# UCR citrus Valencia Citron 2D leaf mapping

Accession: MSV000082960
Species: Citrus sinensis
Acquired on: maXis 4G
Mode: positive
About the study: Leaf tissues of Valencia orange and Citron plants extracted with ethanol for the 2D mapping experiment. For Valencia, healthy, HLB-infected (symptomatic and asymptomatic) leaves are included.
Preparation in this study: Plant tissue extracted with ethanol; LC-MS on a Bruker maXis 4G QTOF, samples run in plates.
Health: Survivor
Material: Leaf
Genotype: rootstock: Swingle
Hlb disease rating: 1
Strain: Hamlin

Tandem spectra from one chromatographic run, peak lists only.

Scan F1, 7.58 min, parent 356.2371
data:
  132.0962: 4
  163.0771: 11
  164.8582: 10
  169.0992: 6
  197.0171: 9
  205.1599: 6
  211.9661: 7
  245.9061: 6
  253.8990: 7
  254.1948: 6
  281.9314: 10
  293.2649: 8
  298.9359: 10
  320.2553: 100
  321.2552: 26
  330.1009: 9
  345.0697: 6
  356.2318: 31

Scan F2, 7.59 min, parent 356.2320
data:
  85.0482: 13
  117.9842: 10
  225.1345: 10
  274.9528: 12
  294.2407: 8
  309.8821: 7
  319.1942: 11
  320.2579: 100
  321.2383: 8
  321.2656: 12
  321.3059: 7
  324.0607: 10
  326.0813: 7
  326.8088: 6
  331.3090: 10
  336.3201: 9
  336.8550: 21
  341.2213: 16
  349.0581: 11
  356.2321: 59

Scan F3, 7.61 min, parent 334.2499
data:
  84.9581: 6
  95.0841: 6
  97.0637: 5
  99.1178: 5
  114.0960: 4
  115.0728: 5
  119.0867: 13
  135.1152: 4
  145.1025: 4
  147.1187: 4
  149.0597: 34
  150.0631: 9
  161.1291: 4
  163.1354: 5
  165.1680: 8
  179.1758: 4
  189.1599: 4
  198.1871: 6
  220.9027: 4
  245.2229: 6
  246.2349: 7
  248.9053: 5
  249.9253: 5
  251.1555: 6
  252.9163: 6
  263.2417: 18
  280.2609: 100
  281.2379: 5
  281.2679: 5
  290.2226: 5
  311.9602: 4
  312.9154: 4
  316.2433: 19
  317.2593: 5
  318.2342: 4
  324.8791: 7

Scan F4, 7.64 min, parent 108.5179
data:
  74.9389: 5
  86.5063: 6
  87.0053: 13
  89.5076: 8
  96.0091: 27
  97.5025: 6
  97.5147: 9
  97.6699: 6
  98.5125: 100
  99.5170: 6
  106.5213: 5
  108.5193: 7

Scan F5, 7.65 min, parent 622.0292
data:
  186.9275: 13
  204.9764: 8
  229.9257: 7
  234.0093: 7
  268.2798: 6
  270.9870: 9
  277.8454: 10
  308.0719: 6
  343.1473: 14
  352.0188: 8
  357.1808: 7
  382.0710: 7
  386.9169: 7
  393.9754: 8
  394.9643: 7
  403.2527: 8
  413.9803: 7
  426.4122: 7
  456.5241: 11
  457.9992: 12
  491.2091: 6
  492.8155: 8
  506.7444: 7
  527.0223: 8
  535.9026: 6
  540.0038: 17
  541.0016: 8
  542.1042: 7
  547.2246: 11
  553.0954: 6
  558.0128: 9
  586.7824: 8
  590.5540: 7
  605.4477: 8
  607.5921: 9
  622.0270: 100

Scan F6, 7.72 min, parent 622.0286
data:
  214.9850: 6
  219.0595: 4
  220.9174: 5
  226.0503: 4
  252.8999: 6
  264.9724: 5
  267.9422: 4
  296.2553: 6
  298.2538: 4
  311.0732: 4
  316.8250: 9
  351.9600: 4
  354.9632: 5
  380.1543: 6
  387.1989: 10
  389.1212: 5
  406.9059: 5
  415.9604: 4
  447.2722: 6
  464.1903: 6
  477.3783: 8
  479.7745: 4
  499.0890: 5
  522.9005: 5
  533.9736: 5
  540.0025: 15
  563.1339: 4
  567.7434: 6
  569.2455: 4
  575.2169: 6
  576.1426: 5
  577.9659: 6
  581.1833: 4
  591.2320: 6
  610.7785: 5
  622.0290: 100

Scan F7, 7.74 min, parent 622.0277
data:
  190.9644: 7
  233.0659: 10
  248.1153: 8
  257.0275: 10
  262.9184: 8
  267.9358: 10
  270.9181: 7
  311.8446: 11
  335.1401: 8
  349.1437: 9
  351.9709: 7
  354.9075: 8
  369.0265: 10
  411.9768: 7
  419.1875: 7
  433.2191: 12
  456.9893: 7
  458.2562: 8
  462.2299: 10
  464.2299: 7
  466.0884: 8
  473.2358: 9
  491.2068: 9
  492.2273: 8
  519.2283: 7
  535.2457: 11
  540.0120: 10
  550.7296: 11
  569.7222: 8
  573.3174: 9
  589.2350: 12
  591.2242: 19
  592.2213: 8
  607.2488: 17
  609.2709: 11
  622.0316: 100

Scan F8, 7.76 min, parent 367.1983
data:
  98.9909: 8
  116.9922: 8
  120.9889: 10
  124.9372: 22
  151.0944: 7
  172.9540: 10
  196.9444: 6
  199.1440: 8
  211.1109: 8
  255.0805: 27
  259.2500: 7
  273.0926: 6
  305.0700: 5
  311.1927: 8
  315.8684: 5
  322.9948: 8
  323.2323: 6
  324.2309: 6
  330.1566: 10
  340.0158: 5
  365.1322: 20
  365.1825: 6
  367.2009: 100

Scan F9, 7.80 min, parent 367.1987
data:
  98.9824: 14
  114.1365: 8
  124.9394: 6
  192.9735: 7
  203.9579: 8
  241.0687: 8
  255.0237: 6
  255.0707: 25
  257.0793: 6
  275.1592: 9
  276.8788: 7
  293.1509: 6
  294.9668: 7
  301.9270: 8
  304.1352: 9
  314.2228: 8
  350.2905: 4
  365.1261: 6
  367.2008: 100

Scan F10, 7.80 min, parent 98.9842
data:
  77.9976: 4
  87.0016: 3
  88.0237: 3
  90.9393: 3
  98.9838: 100

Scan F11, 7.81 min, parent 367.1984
data:
  98.9834: 23
  113.1358: 8
  114.1381: 12
  124.9398: 22
  140.0663: 8
  142.9500: 16
  148.9880: 8
  236.8852: 11
  255.0753: 19
  256.0858: 15
  264.9504: 13
  266.8935: 11
  274.8976: 10
  305.1979: 8
  317.0270: 14
  335.2951: 7
  349.0899: 9
  357.2241: 9
  362.1197: 5
  365.1404: 13
  365.3095: 5
  367.2005: 100

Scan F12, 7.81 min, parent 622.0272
data:
  113.1330: 12
  121.0618: 8
  127.0413: 8
  184.9146: 8
  212.9522: 10
  246.9229: 10
  246.9793: 9
  249.9746: 13
  265.9109: 9
  265.9513: 9
  279.2361: 8
  301.1392: 10
  311.9306: 8
  312.2300: 12
  327.0995: 9
  365.1355: 15
  367.1370: 8
  391.1865: 10
  393.9298: 15
  393.9733: 18
  405.1638: 8
  439.0880: 11
  458.6801: 12
  477.9976: 11
  501.1871: 8
  519.2110: 9
  524.2545: 9
  535.0384: 8
  535.2366: 10
  543.1899: 11
  547.2534: 12
  566.2595: 14
  573.1688: 9
  577.1479: 9
  619.3077: 28
  622.0256: 100

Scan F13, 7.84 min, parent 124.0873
data:
  83.0132: 8
  84.9598: 12
  99.9450: 9
  102.9669: 5
  114.0250: 12
  124.0883: 100

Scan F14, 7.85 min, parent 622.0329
data:
  144.0016: 7
  232.9293: 7
  245.9445: 10
  261.9066: 7
  268.9495: 6
  274.9341: 6
  304.9861: 10
  324.0210: 6
  328.0997: 7
  331.9532: 8
  353.9565: 8
  357.8179: 7
  361.1893: 9
  395.1968: 6
  432.2049: 6
  440.4563: 6
  444.9490: 6
  446.2389: 6
  446.9076: 6
  455.9913: 6
  459.2191: 8
  461.2395: 8
  472.9557: 6
  502.2064: 6
  534.9424: 6
  538.2535: 8
  539.9965: 9
  550.7603: 9
  557.2178: 7
  561.6695: 6
  580.0839: 6
  587.3527: 6
  591.5666: 11
  607.2716: 8
  619.3015: 9
  622.0296: 100

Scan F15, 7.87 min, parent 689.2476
data:
  105.0312: 10
  246.9232: 9
  312.8206: 9
  367.1960: 11
  368.2006: 10
  400.1588: 21
  429.2023: 17
  442.1540: 11
  444.1398: 12
  455.1870: 9
  459.1820: 9
  486.2296: 10
  501.1728: 12
  503.1921: 10
  523.1713: 12
  539.1979: 10
  557.2413: 16
  558.2377: 27
  571.3337: 10
  585.2382: 28
  587.2413: 11
  601.2448: 16
  602.2418: 31
  604.2393: 10
  606.2713: 12
  617.2767: 10
  618.2396: 10
  630.2400: 10
  643.9882: 10
  645.2669: 14
  646.2453: 17
  646.8083: 10
  647.2494: 10
  648.2515: 13
  671.2332: 17
  689.2448: 100

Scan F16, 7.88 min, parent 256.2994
data:
  115.1173: 11
  126.9822: 13
  185.1023: 17
  190.9630: 15
  205.0497: 14
  209.9297: 13
  215.0549: 15
  217.0466: 27
  220.0241: 12
  225.9848: 11
  227.0735: 55
  229.0462: 54
  231.9367: 11
  240.9462: 18
  243.0660: 19
  250.9076: 14
  250.9360: 21
  252.0070: 20
  256.3020: 100

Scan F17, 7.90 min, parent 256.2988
data:
  111.0822: 28
  145.0632: 28
  172.0800: 38
  174.0256: 62
  177.0562: 60
  189.0520: 65
  205.0498: 28
  209.1765: 46
  213.9161: 34
  215.0978: 29
  215.9836: 40
  217.0535: 51
  217.0928: 44
  223.1710: 38
  227.0792: 31
  229.0507: 32
  232.9376: 38
  239.1454: 34
  244.0677: 21
  256.2987: 100

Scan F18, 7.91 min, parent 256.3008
data:
  144.0784: 28
  146.0675: 38
  202.0295: 35
  202.0937: 39
  205.0493: 52
  213.9265: 23
  215.0769: 29
  223.0395: 55
  227.0712: 23
  229.0508: 100
  230.9809: 29
  231.0638: 28
  231.1199: 52
  232.0392: 38
  250.9484: 39
  251.9415: 43

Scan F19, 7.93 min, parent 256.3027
data:
  126.0280: 23
  127.9819: 13
  128.0596: 15
  162.9241: 21
  188.0820: 28
  205.0515: 38
  217.0526: 37
  227.0699: 15
  227.9483: 31
  229.0542: 84
  231.8954: 14
  232.9662: 20
  235.1092: 32
  239.1294: 20
  243.0460: 21
  250.9323: 20
  253.9011: 24
  256.2988: 100

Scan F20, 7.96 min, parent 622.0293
data:
  83.0239: 9
  208.9736: 10
  211.0930: 7
  226.9579: 10
  229.8811: 7
  241.0476: 7
  246.9266: 7
  247.9421: 7
  276.0947: 9
  283.8363: 6
  292.9088: 7
  302.9908: 10
  310.9602: 11
  314.0334: 6
  330.0132: 5
  353.9494: 10
  373.9680: 11
  387.1182: 9
  398.9972: 6
  404.7980: 6
  454.9403: 8
  460.2693: 9
  492.8019: 9
  524.9377: 6
  530.9637: 7
  540.0008: 11
  557.4836: 7
  561.6273: 6
  575.1448: 6
  575.9998: 10
  579.2368: 6
  581.1761: 8
  602.8235: 7
  603.9930: 10
  608.8398: 6
  622.0275: 100

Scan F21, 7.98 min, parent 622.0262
data:
  178.0978: 6
  198.8940: 6
  211.1025: 8
  225.1465: 8
  266.8462: 8
  268.9300: 7
  269.9449: 7
  290.9300: 7
  296.8965: 6
  309.0101: 9
  311.2630: 12
  311.9471: 7
  329.9557: 8
  332.9246: 9
  346.2358: 6
  361.2065: 6
  361.8646: 6
  395.9690: 11
  439.2259: 7
  469.7316: 10
  475.9750: 7
  493.2045: 8
  507.1340: 11
  532.9896: 10
  535.7627: 7
  538.2480: 6
  539.8868: 9
  547.8419: 9
  549.1882: 9
  555.7726: 6
  557.9553: 7
  566.0629: 9
  569.2864: 9
  578.2133: 6
  579.9202: 7
  622.0293: 100

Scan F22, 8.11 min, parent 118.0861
data:
  115.5192: 12
  118.0857: 100

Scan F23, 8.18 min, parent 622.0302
data:
  135.0977: 6
  136.9179: 6
  139.1079: 8
  188.9197: 7
  288.9518: 8
  305.1717: 7
  309.1889: 9
  309.9497: 6
  311.0653: 5
  322.2436: 6
  351.9622: 6
  356.9787: 8
  361.8817: 6
  364.1954: 12
  374.1472: 6
  375.9683: 7
  376.3054: 8
  405.0054: 6
  426.0181: 7
  443.8818: 5
  447.0627: 7
  452.2638: 10
  464.8022: 10
  475.9852: 11
  478.9641: 6
  503.1523: 6
  518.8844: 7
  525.1360: 6
  540.0140: 10
  556.8466: 9
  599.3102: 7
  608.2634: 9
  608.3663: 6
  615.0168: 6
  619.4322: 7
  622.0331: 100

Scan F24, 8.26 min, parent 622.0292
data:
  143.0837: 10
  225.9218: 10
  227.9199: 7
  263.1468: 6
  269.9391: 7
  274.9350: 12
  293.2397: 5
  319.0562: 8
  324.8639: 8
  334.4155: 5
  352.0207: 6
  353.9622: 6
  375.2601: 9
  381.9028: 6
  382.1196: 6
  456.0052: 7
  460.8612: 6
  461.1580: 5
  462.8448: 8
  466.8600: 6
  476.7712: 7
  477.9875: 10
  480.9095: 8
  539.0794: 5
  540.0095: 20
  545.3086: 8
  545.9179: 5
  564.0027: 11
  564.2281: 5
  573.2130: 5
  596.3459: 6
  601.7992: 10
  603.1764: 5
  619.3346: 6
  619.4338: 32
  622.0320: 100

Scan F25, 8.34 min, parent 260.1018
data:
  85.1221: 13
  115.0524: 15
  125.0723: 15
  128.0031: 21
  149.0611: 14
  154.9444: 20
  159.9133: 9
  160.0125: 19
  161.1283: 24
  173.0212: 13
  173.0592: 32
  183.1734: 27
  187.0754: 19
  188.0545: 20
  189.0627: 46
  196.8979: 28
  199.0793: 13
  201.0564: 17
  202.0562: 13
  205.0495: 32
  205.1675: 11
  206.0488: 18
  211.0650: 13
  217.0465: 44
  218.0501: 11
  219.1988: 20
  227.0701: 43
  229.0464: 100
  229.0865: 27
  230.0817: 17
  231.1013: 12
  236.9227: 11
  242.2203: 25
  244.0707: 21
  245.0745: 13
  260.0988: 85

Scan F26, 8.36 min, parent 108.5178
data:
  85.9998: 26
  87.0031: 100
  96.0087: 36
  98.0185: 25
  105.0192: 32

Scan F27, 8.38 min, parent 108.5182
data:
  85.0054: 11
  87.0070: 7
  87.3176: 4
  87.5408: 5
  95.5105: 10
  98.5128: 100

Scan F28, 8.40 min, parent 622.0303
data:
  141.0696: 6
  188.9284: 10
  210.9235: 13
  211.9331: 8
  265.9484: 9
  269.9395: 7
  271.1696: 8
  272.9361: 8
  297.2403: 10
  331.9393: 7
  339.1755: 8
  350.9455: 6
  401.1133: 6
  442.1780: 6
  455.9944: 9
  462.8629: 6
  467.7604: 7
  474.2073: 9
  476.0121: 10
  484.7215: 7
  488.2103: 7
  495.0715: 7
  509.9625: 7
  522.7860: 6
  532.2177: 6
  534.7988: 6
  558.0189: 7
  560.2001: 8
  567.9940: 8
  580.1093: 6
  583.2497: 7
  607.2717: 8
  607.3241: 12
  614.3524: 8
  619.4495: 30
  622.0233: 100

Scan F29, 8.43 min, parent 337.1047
data:
  113.1340: 5
  114.8903: 4
  129.1677: 9
  133.0791: 8
  135.0029: 5
  136.0090: 6
  151.0971: 7
  169.1998: 7
  181.1588: 7
  232.8518: 5
  236.0817: 7
  266.9732: 4
  285.0378: 5
  285.8818: 5
  287.9396: 4
  296.3192: 5
  319.2322: 5
  319.2904: 16
  330.8456: 6
  337.1046: 100

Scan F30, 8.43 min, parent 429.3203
data:
  107.0848: 5
  145.0468: 6
  182.9119: 5
  182.9309: 4
  191.9949: 5
  250.8177: 8
  255.1005: 5
  261.1044: 4
  263.9347: 4
  271.1052: 4
  317.1806: 4
  339.1765: 6
  363.0745: 5
  364.9852: 6
  365.1584: 4
  374.0046: 7
  381.2021: 8
  382.9922: 5
  386.0007: 5
  395.0099: 5
  419.2397: 5
  420.6575: 4
  425.9600: 11
  427.2772: 9
  429.3159: 100

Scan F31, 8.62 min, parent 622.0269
data:
  97.1006: 6
  176.9672: 6
  248.9347: 8
  273.0967: 8
  310.7956: 7
  312.9354: 7
  357.2473: 7
  374.8774: 6
  396.9232: 6
  401.1315: 9
  408.4175: 5
  428.2087: 6
  436.2255: 13
  450.1989: 6
  455.9862: 6
  461.1754: 5
  473.1840: 6
  475.9943: 8
  477.9835: 5
  482.2063: 6
  487.2214: 6
  489.1903: 9
  491.2067: 9
  507.8484: 9
  517.2345: 8
  522.5904: 8
  531.8195: 6
  537.2473: 7
  545.2134: 6
  555.1919: 8
  558.0235: 7
  561.2137: 7
  573.1993: 7
  591.2244: 9
  605.2263: 28
  622.0314: 100

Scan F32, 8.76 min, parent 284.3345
data:
  80.9493: 55
  84.9595: 45
  95.0852: 50
  107.0847: 75
  112.1212: 45
  117.0395: 45
  125.1333: 45
  127.9630: 47
  175.1387: 57
  181.1647: 35
  189.1308: 43
  222.1267: 52
  232.9205: 100
  238.9266: 40
  243.9155: 47
  256.0040: 30
  265.1302: 37
  265.2530: 40
  267.1156: 35
  272.8875: 65
  278.8870: 45

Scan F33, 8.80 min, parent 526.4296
data:
  89.0589: 15
  107.0643: 10
  118.9210: 10
  133.0859: 36
  135.0448: 11
  177.1102: 21
  200.0489: 15
  251.1942: 11
  251.9066: 10
  261.0000: 11
  270.9315: 12
  309.1952: 6
  327.1696: 17
  327.2017: 100
  328.2028: 13
  342.3098: 5
  367.8106: 7
  370.8519: 8
  400.8418: 7
  418.9975: 9
  431.0201: 7
  451.2615: 9
  482.2239: 8
  484.0796: 9
  501.1292: 8
  509.4066: 13
  526.4283: 85

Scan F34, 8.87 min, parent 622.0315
data:
  127.0051: 8
  174.9010: 6
  225.0063: 6
  236.9361: 5
  243.0630: 6
  243.9417: 11
  245.9360: 5
  268.9231: 6
  272.9490: 5
  289.9432: 7
  309.9553: 8
  311.9682: 10
  320.8770: 6
  349.2380: 7
  359.1405: 6
  383.4087: 5
  384.7203: 7
  393.9738: 7
  397.8057: 7
  439.8270: 7
  448.9723: 6
  450.8961: 7
  452.6811: 5
  455.9979: 9
  479.9878: 7
  497.0363: 7
  530.8383: 7
  540.0120: 14
  540.9617: 7
  570.1141: 7
  577.9463: 8
  585.2169: 6
  590.1600: 5
  596.2561: 7
  620.3285: 6
  622.0271: 100

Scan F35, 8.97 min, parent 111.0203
data:
  75.1064: 4
  78.9989: 9
  79.0168: 3
  87.0048: 27
  88.0030: 23
  89.0035: 10
  96.0102: 34
  97.0105: 100
  98.0067: 9
  99.0137: 19
  99.9599: 3
  99.9902: 3
  100.0133: 14
  101.0102: 7
  106.0154: 58
  107.0130: 5
  109.0192: 23
  111.0203: 19

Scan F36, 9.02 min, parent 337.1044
data:
  98.9870: 10
  137.1210: 8
  204.9474: 5
  226.9126: 4
  226.9456: 4
  230.8777: 7
  248.1746: 4
  276.2692: 7
  279.1050: 12
  337.1041: 100

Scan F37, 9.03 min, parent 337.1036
data:
  74.9298: 4
  112.0807: 5
  136.0455: 6
  151.0562: 5
  207.0582: 5
  230.8581: 3
  270.9158: 6
  278.9290: 4
  296.1678: 4
  298.9251: 6
  300.0855: 4
  303.0408: 3
  315.8818: 3
  317.3159: 3
  335.1549: 4
  335.2175: 3
  337.1030: 100

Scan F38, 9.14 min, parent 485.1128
data:
  90.9740: 33
  141.0675: 44
  189.0016: 38
  211.0623: 40
  224.0760: 45
  225.0336: 84
  225.0547: 100
  229.0786: 49
  251.1154: 35
  258.9763: 42
  282.2711: 27
  298.9502: 24
  305.1398: 27
  361.1729: 20
  379.0665: 60
  380.8299: 45
  383.2007: 49
  393.1756: 25
  403.0049: 67
  415.4178: 40
  423.9006: 44
  425.2059: 35
  430.8456: 49
  437.8175: 36
  438.8691: 29
  440.8024: 56
  441.2406: 36
  447.0797: 42
  448.9765: 40
  470.9816: 35

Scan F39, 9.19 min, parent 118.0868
data:
  114.0219: 8
  118.0870: 100

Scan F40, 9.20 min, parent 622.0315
data:
  157.1093: 6
  162.9641: 6
  168.9278: 8
  174.8781: 7
  198.9476: 8
  220.9386: 14
  228.8960: 7
  248.9228: 9
  267.9432: 7
  271.9520: 13
  289.9406: 6
  292.9619: 9
  323.1943: 8
  330.9544: 8
  331.9505: 6
  351.3436: 10
  356.9631: 8
  373.2421: 6
  375.9213: 6
  378.9685: 8
  411.9918: 6
  414.8779: 6
  443.0992: 16
  449.0793: 7
  465.2237: 9
  477.9431: 6
  540.0200: 7
  565.4125: 11
  575.8495: 6
  578.9523: 9
  583.5111: 8
  591.1145: 10
  600.8237: 6
  601.2681: 7
  619.1357: 10
  622.0284: 100
